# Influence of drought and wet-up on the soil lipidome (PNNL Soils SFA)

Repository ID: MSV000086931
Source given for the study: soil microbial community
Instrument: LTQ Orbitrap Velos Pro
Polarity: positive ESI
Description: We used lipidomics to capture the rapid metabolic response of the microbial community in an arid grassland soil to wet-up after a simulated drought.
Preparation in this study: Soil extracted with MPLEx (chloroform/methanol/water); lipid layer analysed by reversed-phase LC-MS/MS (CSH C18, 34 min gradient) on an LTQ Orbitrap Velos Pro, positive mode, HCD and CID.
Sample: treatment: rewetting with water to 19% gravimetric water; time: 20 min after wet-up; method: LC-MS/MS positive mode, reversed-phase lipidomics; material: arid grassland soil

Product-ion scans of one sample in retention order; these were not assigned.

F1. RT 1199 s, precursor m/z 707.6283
**>20%** 366.3268, 425.4427
**<20%** 367.3379, 377.3750, 689.6885, 378.3514, 406.4085, 166.1193, 395.3593, 384.3340

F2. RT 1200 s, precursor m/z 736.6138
**>20%** 736.6063, 500.3932, 472.3619, 184.0728
**<20%** 276.2678, 280.2625, 538.4968, 482.3826, 454.3513, 236.1484

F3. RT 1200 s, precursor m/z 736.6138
**>20%** 500.4572, 472.4379, 556.5652, 538.5690, 482.4805, 454.4204, 574.5722, 368.4463, 501.4563
**<20%** 369.4247

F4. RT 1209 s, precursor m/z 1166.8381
**>20%** 661.4673, 643.4073, 1148.8599
**<20%** 675.4852, 625.4142, 1001.8135, 592.3313, 657.4408, 983.9615, 1166.8262

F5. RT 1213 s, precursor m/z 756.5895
**>20%** 183.9857, 738.7100
**<20%** 601.5453, 414.2811, 737.8136, 615.5941, 697.6014, 720.7606, 698.6675, 739.5305

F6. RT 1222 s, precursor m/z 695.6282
**>20%** 366.3169, 677.6746
**<20%** 425.3845, 367.3056, 676.6769, 394.3500, 384.3551, 636.6432, 338.2946, 426.4445

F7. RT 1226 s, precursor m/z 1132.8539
**>20%** 627.4482, 609.4271, 1115.0201
**<20%** 591.4112, 1001.9619, 558.4773, 478.3737, 983.8635, 645.4756, 1019.7631

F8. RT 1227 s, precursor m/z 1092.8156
**>20%** 1092.9727, 1092.1987

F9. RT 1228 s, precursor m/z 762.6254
**>20%** 500.4528, 498.4506, 482.4779, 480.4444
**<20%** 744.7394, 184.0473, 720.8250, 501.4536, 499.4344, 743.8096

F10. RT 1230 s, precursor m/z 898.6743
**>20%** 336.1368, 354.1479
**<20%** 880.7194, 232.0643, 607.4255, 720.7265, 318.1564, 335.2489

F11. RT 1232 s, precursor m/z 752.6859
**>20%** 735.6292, 717.7144
**<20%** 425.3924, 495.4212, 736.3066, 734.1604, 380.3174, 442.4860

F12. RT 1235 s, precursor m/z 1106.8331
**>20%** 1106.8314, 1105.8330
**<20%** 1106.3439, 1106.2335, 1107.2371, 1106.4493, 1106.1290

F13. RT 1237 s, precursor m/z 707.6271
**>20%** 366.3169, 425.4016
**<20%** 552.6125, 689.7117, 367.3079, 352.2935, 184.0424, 648.6813, 384.3185, 688.8069

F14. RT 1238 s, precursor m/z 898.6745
**>20%** 336.1238, 354.1304, 880.6937
**<20%** 607.3566, 232.0480, 881.7317, 648.7078, 720.5512, 318.1331, 818.9115

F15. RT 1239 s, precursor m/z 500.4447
**>20%** 482.4275, 455.4198
**<20%** 483.4977, 191.1182, 464.4520, 163.0621, 447.3851, 465.3956, 231.2136, 273.2437

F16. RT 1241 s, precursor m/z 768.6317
**>20%** 768.6353, 500.3934
**<20%** 184.0729, 504.3884, 736.6055, 482.3833, 236.1487, 454.3517, 487.3729, 144.1016

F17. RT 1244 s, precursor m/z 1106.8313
**>20%** 1106.9048, 1106.0938

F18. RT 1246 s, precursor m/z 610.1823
**>20%** 355.0692, 221.0840, 281.0505
**<20%** 266.9986, 400.9840, 285.0089, 149.0446, 415.0358, 299.0611, 147.0654

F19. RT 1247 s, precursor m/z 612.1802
**>20%** 357.0668, 355.0691, 221.0838, 356.0697, 281.0502
**<20%** 402.9817, 283.0476, 266.9984, 149.0445, 223.0802

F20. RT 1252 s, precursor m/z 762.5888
**>20%** 183.9829, 184.9922
**<20%** 186.0776, 500.3936, 498.4586, 744.7495, 482.3705, 480.4016, 743.6725, 607.6477

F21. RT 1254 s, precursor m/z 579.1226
**>20%** 560.6633, 561.6107, 357.2130, 221.0789, 355.1750, 223.0838, 417.0536, 491.0426, 356.0722, 415.2672

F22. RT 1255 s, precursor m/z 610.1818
**>20%** 355.0690, 221.0838, 281.0503
**<20%** 266.9984, 400.9836, 285.0086, 149.0444, 415.0355, 299.0608, 147.0653

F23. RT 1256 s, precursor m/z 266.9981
**>20%** 266.9984
**<20%** 250.9672

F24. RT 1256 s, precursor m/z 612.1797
**>20%** 357.0667, 355.0690, 221.0838, 356.0697, 281.0501
**<20%** 402.9812, 283.0474, 223.0802, 266.9983, 149.0444

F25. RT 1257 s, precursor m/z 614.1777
**>20%** 357.0666, 359.0647, 358.0667, 223.0803, 221.0839, 356.0697, 283.0474, 355.0688
**<20%** 404.9791, 268.9953

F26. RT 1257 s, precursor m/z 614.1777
**>20%** 357.0215, 359.0101, 358.0308, 356.0203
**<20%** 355.0740, 597.0766, 581.1573, 373.1225, 283.0183, 222.9764

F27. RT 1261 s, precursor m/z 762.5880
**>20%** 184.0216, 185.0598
**<20%** 502.5215, 186.0493, 744.7678, 496.3546, 498.5339, 500.4587, 600.6134, 482.2672

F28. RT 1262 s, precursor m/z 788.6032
**>20%** 183.9783, 184.9724
**<20%** 185.9958, 770.8247, 505.3707, 523.4626, 524.3724, 506.4886

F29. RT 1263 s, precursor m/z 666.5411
**>20%** 648.6715, 593.4894, 647.6122
**<20%** 351.3024, 352.2971, 369.3306, 370.3247, 630.6789, 269.2552, 365.3545

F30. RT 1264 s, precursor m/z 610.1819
**>20%** 355.0691, 221.0839, 281.0503
**<20%** 266.9985, 400.9837, 285.0088, 149.0445, 415.0356, 299.0610, 147.0652
